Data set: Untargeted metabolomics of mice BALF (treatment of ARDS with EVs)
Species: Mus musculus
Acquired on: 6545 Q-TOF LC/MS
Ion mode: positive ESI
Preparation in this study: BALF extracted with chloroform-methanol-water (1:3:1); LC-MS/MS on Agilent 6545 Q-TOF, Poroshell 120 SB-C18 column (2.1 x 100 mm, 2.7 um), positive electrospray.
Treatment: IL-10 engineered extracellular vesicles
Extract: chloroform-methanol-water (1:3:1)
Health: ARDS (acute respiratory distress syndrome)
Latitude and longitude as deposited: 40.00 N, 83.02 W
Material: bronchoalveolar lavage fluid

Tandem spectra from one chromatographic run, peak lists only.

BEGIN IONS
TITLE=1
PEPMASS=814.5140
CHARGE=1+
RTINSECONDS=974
756.5567 100
697.4796 22
757.5562 17
146.9835 14
573.4861 9
574.4891 8
279.8273 6
755.5038 6
698.4781 5
520.6965 5
END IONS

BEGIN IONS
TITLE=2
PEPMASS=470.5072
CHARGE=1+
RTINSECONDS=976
425.4492 100
426.4525 9
98.0937 5
57.0709 5
453.1756 5
60.0783 4
142.9360 4
406.2325 3
85.0999 3
115.0606 3
END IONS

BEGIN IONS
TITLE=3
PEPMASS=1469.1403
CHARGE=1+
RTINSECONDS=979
1469.1409 100
184.0754 80
735.5756 46
734.5704 33
185.0771 7
733.5494 4
748.5844 3
86.0962 3
749.5861 3
98.9818 2
END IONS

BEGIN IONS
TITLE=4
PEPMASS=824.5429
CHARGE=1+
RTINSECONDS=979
756.5543 100
697.4799 23
757.5616 16
146.9807 12
573.4916 9
551.5028 8
478.3349 7
109.0901 7
698.4835 6
86.0965 5
END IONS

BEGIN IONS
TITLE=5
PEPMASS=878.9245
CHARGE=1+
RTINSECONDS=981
453.4805 100
454.4838 90
426.4524 87
425.4468 70
781.5213 6
296.0210 6
455.4847 6
453.3525 5
449.4373 5
312.0347 5
END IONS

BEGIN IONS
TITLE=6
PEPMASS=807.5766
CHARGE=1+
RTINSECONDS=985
184.0741 100
807.5745 13
185.0768 10
146.9825 5
86.0969 3
479.3368 3
END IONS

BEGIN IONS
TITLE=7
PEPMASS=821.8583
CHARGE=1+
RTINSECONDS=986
425.4487 100
397.4179 71
754.5369 16
426.4524 11
184.0746 7
695.4620 6
398.4167 6
86.0946 6
478.3331 5
188.1026 5
END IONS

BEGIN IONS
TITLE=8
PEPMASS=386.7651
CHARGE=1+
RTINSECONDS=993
295.1957 100
296.1992 22
293.1823 16
86.0952 10
132.0324 5
97.1033 4
163.0146 3
136.9317 3
222.0206 3
184.0749 3
END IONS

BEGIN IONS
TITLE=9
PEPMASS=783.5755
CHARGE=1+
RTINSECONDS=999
184.0741 100
783.5746 64
146.9817 39
86.0974 36
724.4973 36
600.5048 36
578.5217 12
599.5042 11
185.0772 9
57.0710 7
END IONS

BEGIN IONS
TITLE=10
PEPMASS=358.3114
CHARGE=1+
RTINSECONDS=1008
144.9957 100
327.1109 88
305.2462 85
340.3408 70
90.9794 65
197.1646 64
240.2344 54
297.9443 39
197.9976 33
223.1426 30
END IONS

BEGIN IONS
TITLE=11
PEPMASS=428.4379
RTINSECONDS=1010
428.4411 100
396.4123 11
412.7669 10
340.3496 10
424.0019 6
397.1926 5
411.7540 3
60.0824 3
158.1028 2
396.1685 2
END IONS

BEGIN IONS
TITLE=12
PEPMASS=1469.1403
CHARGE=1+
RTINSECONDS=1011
1469.1398 100
184.0742 75
734.5714 48
735.5746 40
185.0788 11
86.0965 8
736.5769 5
104.1100 4
496.3401 3
END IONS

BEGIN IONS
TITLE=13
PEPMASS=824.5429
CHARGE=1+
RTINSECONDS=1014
756.5533 100
697.4789 29
757.5572 16
478.3319 14
573.4836 14
504.3440 13
146.9834 12
86.0959 8
551.5054 8
505.3440 6
END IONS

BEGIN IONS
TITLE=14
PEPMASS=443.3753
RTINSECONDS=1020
443.3763 100
427.3806 13
425.3610 9
427.4640 4
297.2432 4
428.2363 4
398.4221 3
315.2529 3
295.2331 3
395.0112 2
END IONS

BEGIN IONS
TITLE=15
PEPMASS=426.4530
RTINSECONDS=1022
426.4534 100
185.1158 2
186.2194 2
339.3492 1
END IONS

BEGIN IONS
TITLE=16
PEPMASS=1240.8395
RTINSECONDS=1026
1240.8407 100
756.5540 20
757.5540 1
755.5425 1
END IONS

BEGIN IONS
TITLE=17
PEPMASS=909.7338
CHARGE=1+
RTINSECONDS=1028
425.4481 100
133.1011 31
189.1112 7
171.1012 6
485.2952 5
153.0906 5
491.2372 5
719.4020 4
426.4501 4
508.2855 3
END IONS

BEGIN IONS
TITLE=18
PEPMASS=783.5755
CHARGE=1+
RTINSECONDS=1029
184.0748 100
783.5738 35
724.5015 18
185.0771 11
86.0980 6
600.5103 6
146.9814 5
87.1013 3
END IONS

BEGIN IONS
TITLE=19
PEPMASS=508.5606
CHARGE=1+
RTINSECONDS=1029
508.5596 100
268.3056 6
71.0865 2
155.1588 2
179.1790 1
219.0848 1
478.3371 1
228.1205 1
354.1083 1
209.1219 1
END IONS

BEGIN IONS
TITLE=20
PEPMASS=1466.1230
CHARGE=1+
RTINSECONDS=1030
1466.1212 100
184.0751 98
734.5734 50
732.5599 47
733.5527 8
735.5749 7
86.0950 4
746.5776 4
98.9830 4
1099.8337 3
END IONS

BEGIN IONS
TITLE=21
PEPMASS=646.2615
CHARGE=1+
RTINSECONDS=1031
646.2618 100
162.1286 17
357.2602 13
475.0077 12
573.4841 6
134.0861 6
366.2111 5
200.1743 4
265.1406 3
481.3232 3
END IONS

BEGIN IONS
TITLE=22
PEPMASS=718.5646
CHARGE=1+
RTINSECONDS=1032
184.0746 100
577.5206 39
578.5314 5
478.3319 4
59.0494 4
END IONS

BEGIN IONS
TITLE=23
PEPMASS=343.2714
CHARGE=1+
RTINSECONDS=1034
279.2188 100
131.1619 21
130.1575 14
311.1687 11
132.0995 7
309.1458 6
57.0680 5
205.1337 5
73.0271 4
132.1625 4
END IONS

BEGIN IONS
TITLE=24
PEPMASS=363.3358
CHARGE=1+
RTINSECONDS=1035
363.3341 100
133.0849 23
195.1216 10
281.2166 8
83.0829 7
89.0612 6
177.1127 5
243.0658 4
88.9807 4
299.1863 2
END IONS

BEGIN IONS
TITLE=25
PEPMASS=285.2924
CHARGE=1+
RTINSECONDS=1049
285.2904 100
186.2257 78
74.0945 54
185.0456 35
217.0545 26
85.1007 15
57.0704 13
253.1029 3
END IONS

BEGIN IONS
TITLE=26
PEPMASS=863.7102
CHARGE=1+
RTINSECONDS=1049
523.3630 100
524.3643 12
363.3357 10
523.5963 6
59.0494 5
102.0699 4
478.3329 3
END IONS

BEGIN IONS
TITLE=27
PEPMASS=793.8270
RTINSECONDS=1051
793.8264 100
453.4792 15
341.3553 4
761.8989 3
453.3589 3
734.5765 2
603.9458 2
454.4468 2
467.3911 2
781.5649 2
END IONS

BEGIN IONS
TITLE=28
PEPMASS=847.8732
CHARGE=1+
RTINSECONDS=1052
507.5282 100
341.3530 96
508.5287 33
71.0844 7
342.3604 6
780.5471 5
397.4171 4
133.0864 4
268.3004 4
214.2562 3
END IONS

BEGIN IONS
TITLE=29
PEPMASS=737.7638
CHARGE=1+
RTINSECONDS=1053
397.4178 100
341.3538 98
184.0746 92
185.0785 34
186.0789 32
186.2238 5
342.3542 4
86.0975 4
END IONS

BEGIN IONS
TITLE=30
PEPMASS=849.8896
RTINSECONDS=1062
849.8887 100
453.4807 8
397.4204 8
398.4169 6
369.3835 5
640.4817 2
846.2605 2
67.9599 1
480.3992 1
640.5206 1
END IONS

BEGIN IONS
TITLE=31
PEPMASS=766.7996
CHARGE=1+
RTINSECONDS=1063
398.4197 100
370.3904 82
397.4165 77
369.3861 56
57.0687 6
186.2233 5
399.4233 4
478.3304 4
479.3358 4
187.2235 3
END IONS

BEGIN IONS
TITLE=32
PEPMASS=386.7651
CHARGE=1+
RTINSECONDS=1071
295.1958 100
296.2004 35
294.1850 20
86.0955 15
293.1814 15
59.0460 5
184.0751 5
295.2618 5
229.1071 4
124.9995 4
END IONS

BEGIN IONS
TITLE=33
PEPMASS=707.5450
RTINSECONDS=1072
707.5444 100
698.9653 5
702.3494 4
704.8940 4
625.0130 4
572.3114 3
397.4127 3
185.0764 3
705.9802 3
698.7764 2
END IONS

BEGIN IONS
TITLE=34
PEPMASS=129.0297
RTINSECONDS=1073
129.0311 100
97.0068 11
109.0246 10
100.9305 6
84.9611 5
101.0072 3
85.0143 2
END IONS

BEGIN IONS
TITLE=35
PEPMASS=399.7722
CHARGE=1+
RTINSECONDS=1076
321.2102 100
295.1981 22
319.1981 14
322.2162 13
86.0963 11
320.2012 8
163.0143 6
131.1618 5
181.0256 5
END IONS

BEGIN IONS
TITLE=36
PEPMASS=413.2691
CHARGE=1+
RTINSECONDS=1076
413.2711 100
301.1448 46
189.0147 15
171.0047 13
284.1490 10
334.8696 8
241.1356 7
335.9775 5
321.2094 5
57.0715 5
END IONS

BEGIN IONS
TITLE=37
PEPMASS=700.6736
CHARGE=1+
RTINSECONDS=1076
391.3687 100
184.0767 18
332.2939 16
337.2740 12
392.3719 5
97.0651 5
175.1124 5
131.0882 5
287.1729 5
135.0828 4
END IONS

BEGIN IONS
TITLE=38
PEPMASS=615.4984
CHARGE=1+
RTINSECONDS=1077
615.4974 100
566.8619 11
89.0604 9
81.0320 9
588.7346 8
219.1280 8
85.1004 8
335.1961 8
321.6860 7
417.2811 7
END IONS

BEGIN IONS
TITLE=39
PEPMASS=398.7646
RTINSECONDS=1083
398.7636 100
319.1971 9
383.2246 4
367.1833 2
350.0058 2
321.2116 2
335.1530 2
352.8363 1
339.2343 1
366.9404 1
END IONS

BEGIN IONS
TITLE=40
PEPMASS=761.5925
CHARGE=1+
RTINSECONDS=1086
184.0745 100
185.0805 18
761.5890 15
86.0972 4
185.1161 3
230.0963 3
END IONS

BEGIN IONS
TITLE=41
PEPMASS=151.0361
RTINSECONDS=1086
151.0365 100
133.0245 21
118.9876 17
116.9875 6
88.9686 5
88.9778 5
86.9523 4
123.0143 4
118.9642 3
109.0648 2
END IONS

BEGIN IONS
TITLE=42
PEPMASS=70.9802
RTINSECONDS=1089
70.9803 100
56.9649 4
END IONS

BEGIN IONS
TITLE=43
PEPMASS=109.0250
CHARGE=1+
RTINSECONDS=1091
76.9981 100
79.0129 26
59.0065 12
76.9279 10
75.0017 8
94.0639 5
90.9658 4
77.9913 4
100.9327 4
76.9722 3
END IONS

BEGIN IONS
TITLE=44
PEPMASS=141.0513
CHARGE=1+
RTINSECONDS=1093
79.0142 100
109.0254 42
76.9989 26
122.9488 10
76.9276 9
92.9487 8
122.9147 5
89.0173 5
120.9558 5
108.9229 4
END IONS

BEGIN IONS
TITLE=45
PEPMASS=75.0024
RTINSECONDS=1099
75.0023 100
58.9688 33
END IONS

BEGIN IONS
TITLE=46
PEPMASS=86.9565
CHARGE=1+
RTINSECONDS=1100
59.0064 100
58.9538 87
54.9462 58
64.9750 22
56.9627 11
68.9823 10
END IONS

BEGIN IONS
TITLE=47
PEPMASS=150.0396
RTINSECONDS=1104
150.0400 100
117.9744 48
119.9875 43
117.9896 41
119.9510 40
116.9868 37
84.9598 31
132.0285 21
102.9486 18
87.9617 16
END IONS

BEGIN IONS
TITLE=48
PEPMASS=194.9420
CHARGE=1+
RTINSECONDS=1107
84.9607 100
177.0323 21
147.0205 17
133.0053 12
144.9062 10
130.9930 7
116.9327 7
163.0137 6
162.9510 5
176.9575 5
END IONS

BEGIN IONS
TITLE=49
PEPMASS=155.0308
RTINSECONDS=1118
123.0050 100
155.0304 36
122.9297 14
124.9659 4
137.0195 4
114.9583 3
118.9734 3
END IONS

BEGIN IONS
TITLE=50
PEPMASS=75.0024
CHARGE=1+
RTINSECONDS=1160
55.9345 100
60.9858 10
END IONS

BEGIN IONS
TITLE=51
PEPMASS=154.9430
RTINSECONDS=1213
123.0038 100
136.9314 62
136.9840 41
137.0199 19
127.0358 10
122.9289 10
126.9886 7
100.9735 6
108.9874 5
126.9642 5
END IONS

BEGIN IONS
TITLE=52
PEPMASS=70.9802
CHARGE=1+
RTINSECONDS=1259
70.9805 100
53.0403 88
56.9632 49
END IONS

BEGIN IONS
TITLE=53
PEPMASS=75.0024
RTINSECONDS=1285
75.0024 100
65.9865 40
57.0339 20
END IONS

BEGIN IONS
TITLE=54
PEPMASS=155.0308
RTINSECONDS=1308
123.0041 100
136.9323 72
155.0319 52
136.9814 24
84.9587 16
137.0187 16
108.9865 8
95.0066 8
60.9869 7
117.9696 7
END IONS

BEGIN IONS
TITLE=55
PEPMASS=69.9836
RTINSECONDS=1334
69.9827 100
70.2769 6
70.0266 2
END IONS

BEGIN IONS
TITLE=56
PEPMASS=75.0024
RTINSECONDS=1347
75.0020 100
60.9641 19
56.9442 4
65.9749 3
61.0005 1
END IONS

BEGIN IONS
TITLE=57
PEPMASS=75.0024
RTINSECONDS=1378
75.0045 100
65.9788 62
62.9842 26
66.0093 3
END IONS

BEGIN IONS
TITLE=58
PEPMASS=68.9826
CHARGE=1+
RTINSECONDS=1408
59.4698 100
59.4852 14
68.9849 7
END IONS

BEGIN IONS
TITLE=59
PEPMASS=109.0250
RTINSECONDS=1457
109.0254 100
80.9922 28
79.0126 11
90.9795 11
91.0236 6
83.9503 5
72.9387 4
88.9518 2
76.9798 2
80.9306 2
END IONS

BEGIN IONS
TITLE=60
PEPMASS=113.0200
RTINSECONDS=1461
113.0195 100
95.0089 65
84.9601 34
94.9378 12
92.9931 9
68.9823 8
76.9970 6
56.9415 5
103.9754 3
END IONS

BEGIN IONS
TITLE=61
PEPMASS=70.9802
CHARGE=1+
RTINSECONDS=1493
70.9816 100
56.9653 98
57.0991 42
56.9899 9
END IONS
